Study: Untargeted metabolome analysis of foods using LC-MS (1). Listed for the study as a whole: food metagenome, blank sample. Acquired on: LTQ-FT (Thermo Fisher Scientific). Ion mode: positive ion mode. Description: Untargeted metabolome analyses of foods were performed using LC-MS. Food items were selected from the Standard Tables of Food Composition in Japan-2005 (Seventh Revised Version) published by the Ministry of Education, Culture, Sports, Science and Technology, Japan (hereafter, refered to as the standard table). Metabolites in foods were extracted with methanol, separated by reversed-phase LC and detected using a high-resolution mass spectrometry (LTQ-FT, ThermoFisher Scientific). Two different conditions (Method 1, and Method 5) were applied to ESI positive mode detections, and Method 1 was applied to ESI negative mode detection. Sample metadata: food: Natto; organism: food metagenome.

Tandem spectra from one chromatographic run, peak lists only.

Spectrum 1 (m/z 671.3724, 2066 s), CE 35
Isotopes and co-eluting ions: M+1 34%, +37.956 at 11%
295.245 2
313.237 9
412.266 4
430.287 100
536.469 3
537.294 6
554.436 6
636.613 3
653.427 67
654.413 10

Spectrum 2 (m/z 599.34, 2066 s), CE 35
227.022 6
240.172 5
244.174 2
258.078 9
355.127 3
356.239 8
373.292 7
456.361 3
484.242 100
552.620 7
581.652 4
582.509 5

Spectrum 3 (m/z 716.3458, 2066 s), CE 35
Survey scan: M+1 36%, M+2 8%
314.182 37
385.208 4
403.193 11
424.235 6
443.322 4
452.215 12
500.278 5
551.300 4
553.444 3
555.563 4
563.263 5
571.530 5
581.278 27
599.305 100
662.400 5
670.394 4
680.374 13
698.263 30

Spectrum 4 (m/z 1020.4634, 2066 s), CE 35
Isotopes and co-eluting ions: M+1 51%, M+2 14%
358.219 12
500.337 8
521.247 8
603.479 11
645.381 8
663.404 8
724.435 9
732.329 11
741.419 57
742.413 24
759.387 91
760.382 75
777.357 100
846.491 65
874.480 11
985.511 7
1002.452 27
1003.408 16

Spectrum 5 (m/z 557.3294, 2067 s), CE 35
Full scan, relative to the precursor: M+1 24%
199.116 7
244.158 2
256.107 4
274.125 100
344.270 2
373.258 10
482.319 5
538.646 3
539.345 10
548.015 4

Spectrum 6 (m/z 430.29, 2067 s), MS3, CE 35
183.019 8
185.139 4
216.037 6
225.728 2
228.154 32
229.225 23
246.183 60
295.065 47
313.124 83
314.165 3
325.133 6
331.130 3
333.257 26
343.175 47
384.204 12
395.330 7
412.249 100
413.175 19

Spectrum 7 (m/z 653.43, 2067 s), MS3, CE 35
196.081 4
216.113 3
224.131 4
228.069 6
246.082 5
295.243 4
313.183 9
343.299 4
408.250 5
412.269 5
430.355 100
518.400 3
536.331 22
537.286 3
554.245 6
617.288 3
635.443 12
636.446 5

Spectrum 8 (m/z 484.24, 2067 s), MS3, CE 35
199.020 19
223.097 10
227.100 50
240.071 71
241.061 8
243.128 4
258.027 100
337.432 4
353.091 4
356.147 71
371.295 26
373.407 2
399.177 4
438.156 4
456.392 12
466.314 29
467.256 4

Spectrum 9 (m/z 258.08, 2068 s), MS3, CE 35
222.991 5
240.074 100
241.049 5

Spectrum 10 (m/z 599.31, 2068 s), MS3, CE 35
274.252 6
298.260 5
391.153 8
403.115 7
406.207 15
409.378 11
424.317 55
434.272 4
448.162 5
452.134 68
470.253 17
535.465 7
545.249 5
553.238 10
563.388 18
571.379 24
581.269 100
582.354 4

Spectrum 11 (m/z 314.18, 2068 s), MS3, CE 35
169.073 24
197.044 100

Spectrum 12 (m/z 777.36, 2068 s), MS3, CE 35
365.022 6
369.226 4
413.214 5
463.871 5
482.229 5
500.358 11
507.327 4
558.373 6
576.375 5
603.558 17
645.193 8
646.452 6
663.136 6
663.809 4
741.505 40
742.301 8
759.370 100
760.431 44

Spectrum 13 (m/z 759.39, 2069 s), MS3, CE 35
464.378 4
465.307 3
558.569 3
576.150 2
578.436 3
586.346 4
628.272 8
645.437 3
646.190 4
696.239 3
697.376 3
713.307 4
714.401 3
715.463 3
723.435 9
724.540 8
741.399 100
742.442 34

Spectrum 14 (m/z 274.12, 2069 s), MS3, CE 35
171.113 10
177.068 13
199.016 100
256.139 29

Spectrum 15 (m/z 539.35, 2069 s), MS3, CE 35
195.112 16
211.213 9
220.485 17
232.380 21
256.163 100
313.238 24
353.355 7
355.356 12
365.482 10
376.468 13
377.438 6
406.390 12
420.494 22
476.305 11
511.362 18
521.582 33
522.304 8
533.255 9

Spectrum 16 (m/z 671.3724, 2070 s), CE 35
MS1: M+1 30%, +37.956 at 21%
295.202 4
313.249 9
412.229 4
430.274 100
519.373 3
536.505 3
537.244 6
554.310 7
636.387 3
653.412 71
654.405 12

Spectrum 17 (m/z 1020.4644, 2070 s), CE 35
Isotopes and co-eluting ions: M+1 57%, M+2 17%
358.226 9
500.237 7
603.353 15
628.249 7
645.430 7
714.308 7
724.509 8
732.364 10
741.384 67
742.399 37
759.329 89
760.313 76
777.377 100
846.502 73
874.383 9
887.447 11
1002.460 28
1003.487 16

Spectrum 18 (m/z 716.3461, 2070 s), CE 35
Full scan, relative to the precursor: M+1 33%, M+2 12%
314.181 37
385.124 3
403.271 12
409.356 3
424.217 8
443.251 4
452.244 16
500.272 7
551.355 4
553.258 3
563.356 5
571.307 5
581.326 29
584.292 4
599.284 100
662.209 5
680.332 13
698.368 41

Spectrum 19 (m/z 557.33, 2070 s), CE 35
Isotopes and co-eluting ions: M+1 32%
199.068 7
256.146 3
274.099 100
373.316 8
482.225 5
538.446 3
539.333 9

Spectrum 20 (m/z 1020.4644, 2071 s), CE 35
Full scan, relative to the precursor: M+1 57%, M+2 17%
358.223 7
603.393 10
628.225 6
646.304 6
733.354 10
741.386 26
742.358 80
743.282 22
759.295 37
760.345 100
761.439 60
777.449 44
778.367 93
846.549 31
847.401 47
875.385 8
1003.453 30
1004.350 15

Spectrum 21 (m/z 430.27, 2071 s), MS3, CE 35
183.086 4
184.910 2
216.153 5
228.150 33
229.113 19
246.135 36
295.209 55
313.187 91
315.121 5
333.209 20
343.178 27
353.274 2
366.251 2
384.245 17
394.190 4
395.113 4
412.246 100
413.225 20

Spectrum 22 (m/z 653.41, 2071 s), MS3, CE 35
224.121 4
246.187 4
295.097 6
313.196 7
343.273 4
408.260 2
412.253 6
430.282 100
518.332 3
536.389 16
554.358 4
635.550 10
636.480 5

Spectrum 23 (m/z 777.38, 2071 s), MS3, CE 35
482.693 8
496.269 5
500.304 10
547.981 6
558.408 8
576.354 28
603.369 22
611.317 5
627.482 6
628.931 11
645.279 17
654.251 4
663.262 19
724.554 5
741.435 43
742.357 17
759.442 100
760.439 47

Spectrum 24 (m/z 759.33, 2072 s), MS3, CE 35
465.321 3
596.370 2
610.194 3
627.400 3
628.249 5
714.426 6
715.344 4
723.327 16
724.492 7
725.536 2
731.540 4
741.381 100
742.445 30

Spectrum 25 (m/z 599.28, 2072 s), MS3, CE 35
274.314 5
373.237 10
385.457 4
403.177 17
406.149 11
409.303 12
424.215 42
434.494 4
452.259 50
457.328 7
470.294 9
484.194 3
536.367 9
553.296 10
563.376 27
571.305 8
581.297 100
581.920 4

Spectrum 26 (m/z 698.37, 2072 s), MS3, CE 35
407.175 14
464.294 13
472.394 15
482.581 17
502.479 13
505.092 19
508.248 21
523.362 12
551.283 45
563.144 66
569.523 34
581.451 100
587.122 14
656.538 12
662.462 31
679.519 17
680.338 69
685.087 14

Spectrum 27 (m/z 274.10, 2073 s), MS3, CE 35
171.022 11
177.019 18
198.998 100
256.166 30

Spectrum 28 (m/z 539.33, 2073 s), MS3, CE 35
194.005 17
195.442 19
228.297 11
256.263 100
262.455 23
313.305 11
329.345 8
340.925 9
403.199 12
426.501 12
436.472 12
470.528 14
493.325 14
495.362 9
510.781 13
511.545 19
521.354 52
522.253 10

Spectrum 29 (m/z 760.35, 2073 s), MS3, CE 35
473.167 4
484.000 4
530.348 5
542.200 4
593.531 5
597.410 4
600.602 7
604.323 4
611.213 9
627.355 4
629.235 23
647.560 8
714.498 9
715.502 6
724.492 20
732.566 5
742.365 100
743.375 15

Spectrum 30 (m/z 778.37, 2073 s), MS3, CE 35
369.012 5
413.483 4
479.267 8
483.301 5
500.312 10
501.291 8
548.075 6
549.319 4
576.205 13
603.319 8
604.391 19
646.536 7
663.626 4
664.389 8
742.326 57
743.308 14
760.358 100
761.512 21

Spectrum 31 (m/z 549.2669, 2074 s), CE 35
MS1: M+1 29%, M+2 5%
313.290 9
331.188 100
460.277 8
531.257 9

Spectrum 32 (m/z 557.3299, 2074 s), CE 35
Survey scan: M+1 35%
199.089 6
256.211 5
274.113 100
373.270 10
381.217 2
464.364 2
482.284 5
538.447 2
539.343 8

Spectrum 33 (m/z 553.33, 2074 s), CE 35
211.033 2
227.234 4
244.127 100
310.297 5
357.180 27
407.207 2
454.295 5
487.663 35
534.280 3
535.661 5
536.520 6
543.733 4

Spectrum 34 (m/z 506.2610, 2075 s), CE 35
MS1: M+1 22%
155.012 3
226.035 3
279.187 67
297.214 5
325.359 6
336.135 100
367.113 9
375.099 7
393.122 23
403.226 4
443.227 2
460.368 17
488.270 47
489.386 2
496.799 5

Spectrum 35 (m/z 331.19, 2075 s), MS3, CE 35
155.087 7
158.992 13
177.051 5
234.137 4
242.129 14
313.195 100

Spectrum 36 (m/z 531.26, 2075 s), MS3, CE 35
270.300 2
313.165 100
355.262 9
356.017 2
426.729 2
486.571 4
491.837 2
496.255 2
503.324 5
513.329 13

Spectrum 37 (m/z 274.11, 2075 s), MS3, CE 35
171.130 9
177.108 12
186.959 2
198.976 100
256.154 29

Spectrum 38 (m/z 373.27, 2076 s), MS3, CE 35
159.111 4
177.012 9
197.091 34
199.200 4
229.250 6
274.200 47
286.375 2
298.197 18
355.246 100

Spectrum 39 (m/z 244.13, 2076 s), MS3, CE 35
128.990 3
129.973 10
146.939 100
199.092 2
226.069 11
227.124 85

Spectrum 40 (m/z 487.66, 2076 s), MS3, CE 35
211.778 19
325.270 3
371.275 7
424.309 9
432.176 7
438.906 100
462.795 17
471.139 8
481.630 55

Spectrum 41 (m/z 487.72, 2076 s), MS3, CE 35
151.610 8
236.695 13
309.241 9
349.775 28
371.793 14
385.424 29
430.390 28
433.077 7
434.143 6
439.039 39
453.722 19
455.436 100
456.279 12
460.799 14
462.766 90
470.691 13
472.607 7
478.756 11

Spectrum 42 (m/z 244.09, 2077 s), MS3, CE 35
101.281 4
128.983 3
129.955 8
147.056 85
197.962 3
225.977 9
227.078 100

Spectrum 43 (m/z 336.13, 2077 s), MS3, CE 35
127.008 17
136.095 6
154.948 100
165.038 3
181.961 20
279.206 9
289.502 3
290.254 8
291.188 2
318.148 32
319.226 19

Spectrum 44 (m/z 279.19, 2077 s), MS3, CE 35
73.336 17
164.871 12
182.116 100
233.140 56
261.250 11

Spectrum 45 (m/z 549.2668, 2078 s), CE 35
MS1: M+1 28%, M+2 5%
242.147 2
313.195 11
331.141 100
460.266 8
531.216 10

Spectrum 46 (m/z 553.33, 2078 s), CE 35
227.103 4
244.160 100
270.305 3
310.297 5
333.368 2
357.283 27
407.354 4
454.461 8
481.699 3
487.692 50
488.543 3
534.416 2
535.418 4
536.407 7
544.434 4

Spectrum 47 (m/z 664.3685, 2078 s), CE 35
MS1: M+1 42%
242.236 13
249.100 8
257.138 18
258.063 12
275.189 25
277.034 32
388.310 44
390.139 29
405.136 12
490.315 8
518.321 100
530.264 5
531.352 7
533.318 5
551.379 5
645.418 11
646.352 35
647.317 26

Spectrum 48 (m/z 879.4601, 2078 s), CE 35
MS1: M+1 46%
324.313 3
342.249 2
419.295 2
421.304 3
518.420 7
536.461 100
635.514 4
675.460 4
762.434 11
843.517 7
860.940 4
861.614 23

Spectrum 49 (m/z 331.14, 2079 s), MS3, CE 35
155.041 5
159.066 15
176.999 5
234.108 6
242.083 14
313.189 100

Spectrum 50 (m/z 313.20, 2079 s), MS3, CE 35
130.009 2
155.199 3
158.998 100
216.165 6
295.418 4

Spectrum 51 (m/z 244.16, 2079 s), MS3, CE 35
130.026 10
146.980 100
198.212 3
226.041 9
227.191 86

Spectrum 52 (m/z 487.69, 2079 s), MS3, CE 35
277.279 4
285.188 24
358.754 8
385.300 18
396.071 25
439.237 46
455.383 55
457.136 26
462.650 100
463.286 11
464.542 10
469.246 3

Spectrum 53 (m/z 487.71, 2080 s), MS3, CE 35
276.922 4
280.376 5
325.308 8
346.850 7
349.808 14
371.355 11
385.224 2
396.003 2
417.717 3
430.356 9
439.139 99
441.272 4
449.343 15
453.489 5
455.392 100
462.722 28
473.703 8
481.633 6

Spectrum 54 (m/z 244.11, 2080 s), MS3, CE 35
70.224 2
101.077 2
129.979 8
146.942 79
198.137 4
225.969 9
227.102 100

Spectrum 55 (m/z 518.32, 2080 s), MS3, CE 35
242.012 13
249.147 13
277.073 100
345.212 10
355.195 3
372.222 5
387.484 4
390.269 74
405.230 39
407.443 2
473.145 5
490.202 11
500.237 6

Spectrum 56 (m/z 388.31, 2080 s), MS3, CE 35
129.747 6
131.046 3
147.087 16
207.961 3
214.223 5
225.166 15
242.063 100
258.468 2
371.143 13

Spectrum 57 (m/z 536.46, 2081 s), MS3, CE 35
207.039 3
225.126 25
235.178 8
276.239 8
294.146 4
306.204 7
324.316 81
332.163 4
342.257 100
350.321 3
419.236 13
421.405 11
431.374 3
437.305 14
439.327 18
449.301 11
500.358 3
518.352 79

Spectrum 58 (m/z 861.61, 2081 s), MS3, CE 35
324.311 13
332.330 2
421.660 3
518.401 77
536.457 54
617.423 4
657.478 10
666.912 3
726.618 4
744.394 8
816.993 3
825.495 15
826.166 2
833.257 2
843.462 100
844.468 3

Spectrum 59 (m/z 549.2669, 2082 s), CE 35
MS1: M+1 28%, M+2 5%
313.272 9
331.155 100
460.213 7
531.303 9

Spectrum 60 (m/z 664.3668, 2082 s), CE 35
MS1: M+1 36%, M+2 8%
241.174 5
242.209 13
249.119 7
257.140 17
258.126 12
275.155 28
277.072 29
388.296 34
390.149 26
405.191 10
407.212 6
490.269 9
501.255 6
518.334 100
629.465 5
645.289 10
646.441 22
647.419 20
